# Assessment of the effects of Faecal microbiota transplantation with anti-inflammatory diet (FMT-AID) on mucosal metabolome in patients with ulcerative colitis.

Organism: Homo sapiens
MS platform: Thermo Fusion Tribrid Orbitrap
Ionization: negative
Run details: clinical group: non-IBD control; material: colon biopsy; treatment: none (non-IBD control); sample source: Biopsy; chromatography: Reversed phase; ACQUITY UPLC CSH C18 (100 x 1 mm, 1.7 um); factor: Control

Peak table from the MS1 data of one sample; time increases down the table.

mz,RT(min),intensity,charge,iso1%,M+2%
100.0038,2.97,8.9e3,-,-,-
446.9062,2.97,8.8e3,-,-,-
203.9364,2.97,7.9e3,-,-,-
123.9463,2.97,7.1e3,-,-,-
106.0225,2.97,7.1e3,-,-,-
224.9993,2.97,6.7e3,-,-,-
240.9030,2.97,6.6e3,-,-,-
165.0193,2.97,6.4e3,-,-,-
228.9967,2.97,6.3e3,-,-,-
137.0355,2.97,5.6e3,-,-,-
283.9295,2.97,5.5e3,-,-,-
190.9284,3.00,6.0e4,-,-,-
335.8911,3.00,4.3e4,-,-,-
105.0171,3.00,3.3e4,-,-,-
146.9385,3.00,3.0e4,-,-,-
241.8827,3.00,2.8e4,-,-,-
146.9232,3.00,2.6e4,-,-,-
142.9961,3.00,2.6e4,-,-,-
233.9469,3.00,1.5e4,-,-,-
170.9414,3.00,9.2e3,-,-,-
208.9317,3.00,8.9e3,-,-,-
325.8623,3.00,8.6e3,-,-,-
102.9330,3.00,8.5e3,-,-,-
359.8713,3.00,8.4e3,-,-,-
359.8525,3.00,7.2e3,-,-,-
424.8184,3.00,6.9e3,-,-,-
421.8836,3.00,6.8e3,-,-,-
420.8414,3.00,6.6e3,-,-,-
309.8566,3.00,6.1e3,-,-,-
437.8486,3.00,5.6e3,-,-,-
179.9362,3.03,2.3e4,-,-,-
352.8538,3.03,1.9e4,-,-,-
76.0119,3.03,1.8e4,-,-,-
261.8511,3.03,1.7e4,-,-,-
291.8839,3.03,1.2e4,-,-,-
190.8883,3.03,1.1e4,-,-,-
369.8611,3.03,9.1e3,-,-,-
356.8308,3.03,8.8e3,-,-,-
180.9125,3.03,8.1e3,-,-,-
291.8746,3.03,7.9e3,-,-,-
184.8897,3.03,7.7e3,-,-,-
98.9390,3.03,7.4e3,-,-,-
328.9039,3.03,7.1e3,-,-,-
89.0315,3.03,6.6e3,-,-,-
75.0013,3.03,6.2e3,-,-,-
197.9402,3.03,5.9e3,-,-,-
209.9355,3.03,5.3e3,-,-,-
360.9708,3.06,2.9e4,-,-,-
291.8652,3.06,1.1e4,-,-,-
162.9334,3.06,1.0e4,-,-,-
228.9603,3.06,6.9e3,-,-,-
101.0050,3.06,6.6e3,-,-,-
205.9359,3.09,2.2e4,-,-,-
171.9469,3.09,6.3e3,-,-,-
112.9720,3.09,6.1e3,-,-,-
188.9331,3.09,5.7e3,-,-,-
197.0820,3.09,5.5e3,-,-,-
187.9418,3.09,5.4e3,-,-,-
103.9200,3.09,5.4e3,-,-,-
374.0682,3.09,5.3e3,-,-,-
161.0454,3.12,6.4e4,-,-,-
125.0355,3.12,9.3e3,-,-,-
399.0102,3.12,8.6e3,-,-,-
190.0721,3.12,7.1e3,-,-,-
391.0162,3.12,5.7e3,-,-,-
361.0908,3.15,2.8e4,-,-,-
89.0262,3.15,2.2e4,-,-,-
739.0617,3.15,1.3e4,-,-,-
237.9166,3.15,1.0e4,-,-,-
378.0810,3.15,8.0e3,-,-,-
257.0781,3.15,7.6e3,-,-,-
662.0610,3.15,7.4e3,-,-,-
97.9593,3.15,6.2e3,-,-,-
161.0090,3.15,5.2e3,-,-,-
238.9129,3.18,4.1e4,-,-,-
671.0740,3.18,3.3e4,1,34,27
286.0571,3.18,3.2e4,-,-,-
711.0707,3.18,2.5e4,1,28,-
677.0910,3.18,2.2e4,-,-,-
637.6008,3.18,2.1e4,2,64,-
667.0656,3.18,1.6e4,-,-,-
75.0097,3.18,9.5e3,-,-,-
664.0566,3.21,9.5e4,1,32,7
655.1091,3.21,9.5e4,1,25,9
306.0767,3.21,7.1e4,-,-,-
173.5394,3.21,6.6e4,-,-,-
304.0676,3.21,5.6e4,-,-,-
67.9055,3.21,3.2e4,-,-,-
732.0442,3.21,2.2e4,1,39,-
68.0164,3.21,2.1e4,-,-,-
630.1189,3.21,1.8e4,2,57,-
70.3474,3.21,1.5e4,-,-,-
641.1100,3.21,1.5e4,2,65,-
579.0274,3.21,1.4e4,-,-,-
644.1186,3.21,8.2e3,-,-,-
354.0615,3.21,8.1e3,-,-,-
68.1267,3.21,8.1e3,-,-,-
172.0615,3.21,7.9e3,-,-,-
118.0508,3.21,7.6e3,-,-,-
152.7858,3.21,7.0e3,-,-,-
320.0722,3.21,6.2e3,-,-,-
649.0918,3.24,9.4e4,1,26,7
303.0553,3.24,4.6e4,1,20,-
709.1105,3.24,2.8e4,1,25,-
91.0067,3.24,2.7e4,-,-,-
338.0666,3.24,2.3e4,-,-,-
207.0147,3.24,2.3e4,-,-,-
89.0225,3.24,2.1e4,-,-,-
611.1686,3.24,1.9e4,-,-,-
611.1155,3.24,1.9e4,-,-,-
648.5921,3.24,1.8e4,-,-,-
199.0724,3.24,1.0e4,-,-,-
659.5826,3.24,1.0e4,-,-,-
248.0777,3.24,6.5e3,-,-,-
689.0465,3.24,6.3e3,-,-,-
495.5684,3.24,4.9e3,-,-,-
218.0671,3.27,4.9e4,-,-,-
194.9058,3.27,2.3e4,-,-,-
163.0247,3.27,1.0e4,-,-,-
326.0495,3.27,9.4e3,-,-,-
239.9128,3.27,8.9e3,-,-,-
345.1418,3.27,8.1e3,-,-,-
156.0301,3.27,8.0e3,-,-,-
669.0604,3.27,7.4e3,-,-,-
161.8940,3.27,7.2e3,-,-,-
225.1133,3.27,4.4e3,-,-,-
404.1790,3.30,2.2e4,-,-,-
240.0515,3.30,2.0e4,-,-,-
320.0514,3.30,7.4e3,-,-,-
194.0539,3.30,5.2e3,-,-,-
440.0118,3.33,8.0e3,-,-,-
184.8897,3.33,7.6e3,-,-,-
145.0312,3.33,6.0e3,-,-,-
172.9578,3.33,5.3e3,-,-,-
264.1372,3.36,9.0e4,1,12,-
91.0130,3.36,4.1e4,-,-,-
89.0336,3.36,2.0e4,-,-,-
356.8308,3.36,7.0e3,-,-,-
197.9402,3.36,6.0e3,-,-,-
196.0615,3.36,5.8e3,-,-,-
224.9993,3.36,5.5e3,-,-,-
174.9515,3.36,5.3e3,-,-,-
96.9611,3.36,5.3e3,-,-,-
204.9424,3.39,3.1e4,-,-,-
102.0195,3.39,1.9e4,-,-,-
223.1188,3.39,8.7e3,-,-,-
283.9134,3.39,7.9e3,-,-,-
184.9930,3.39,4.6e3,-,-,-
368.9995,3.42,3.5e4,-,-,-
384.0986,3.42,3.1e4,-,-,-
305.0182,3.42,3.0e4,-,-,-
410.0320,3.42,2.8e4,-,-,-
322.0664,3.42,2.5e4,-,-,-
307.8907,3.42,2.0e4,-,-,-
372.9740,3.42,1.3e4,-,-,-
159.8938,3.42,1.3e4,-,-,-
219.0776,3.42,1.2e4,-,-,-
309.1094,3.42,1.1e4,-,-,-
320.0735,3.42,8.8e3,-,-,-
177.0210,3.42,8.7e3,-,-,-
173.1183,3.42,7.9e3,-,-,-
158.8930,3.42,7.0e3,-,-,-
420.8414,3.42,6.6e3,-,-,-
178.8804,3.42,5.9e3,-,-,-
209.9355,3.42,5.5e3,-,-,-
404.0149,3.45,3.6e4,-,-,-
203.9461,3.45,1.9e4,-,-,-
419.9882,3.45,1.9e4,-,-,-
425.9970,3.45,1.7e4,-,-,-
440.9615,3.45,1.4e4,-,-,-
151.0226,3.45,1.4e4,-,-,-
160.8926,3.45,1.2e4,-,-,-
375.8782,3.45,1.1e4,-,-,-
432.0138,3.45,9.8e3,-,-,-
114.9897,3.45,9.1e3,-,-,-
143.9341,3.45,8.8e3,-,-,-
142.9137,3.45,8.7e3,-,-,-
146.0457,3.45,7.2e3,-,-,-
211.0613,3.45,6.4e3,-,-,-
493.9845,3.45,5.9e3,-,-,-
304.9141,3.47,3.3e4,-,-,-
418.9795,3.47,2.4e4,-,-,-
372.9015,3.47,1.6e4,-,-,-
359.8526,3.47,9.3e3,-,-,-
364.0266,3.47,9.1e3,-,-,-
437.8486,3.47,8.7e3,-,-,-
116.9142,3.47,8.3e3,-,-,-
332.0989,3.47,8.3e3,-,-,-
240.8710,3.47,7.9e3,-,-,-
433.8718,3.47,7.6e3,-,-,-
156.9634,3.47,7.4e3,-,-,-
142.9531,3.47,7.2e3,-,-,-
462.9435,3.47,6.4e3,-,-,-
201.9062,3.47,6.1e3,-,-,-
146.9658,3.50,7.6e4,-,-,-
144.0665,3.50,5.5e4,-,-,-
383.1146,3.50,4.8e4,1,15,-
303.9137,3.50,3.9e4,-,-,-
90.9938,3.50,3.6e4,-,-,-
194.9243,3.50,2.2e4,-,-,-
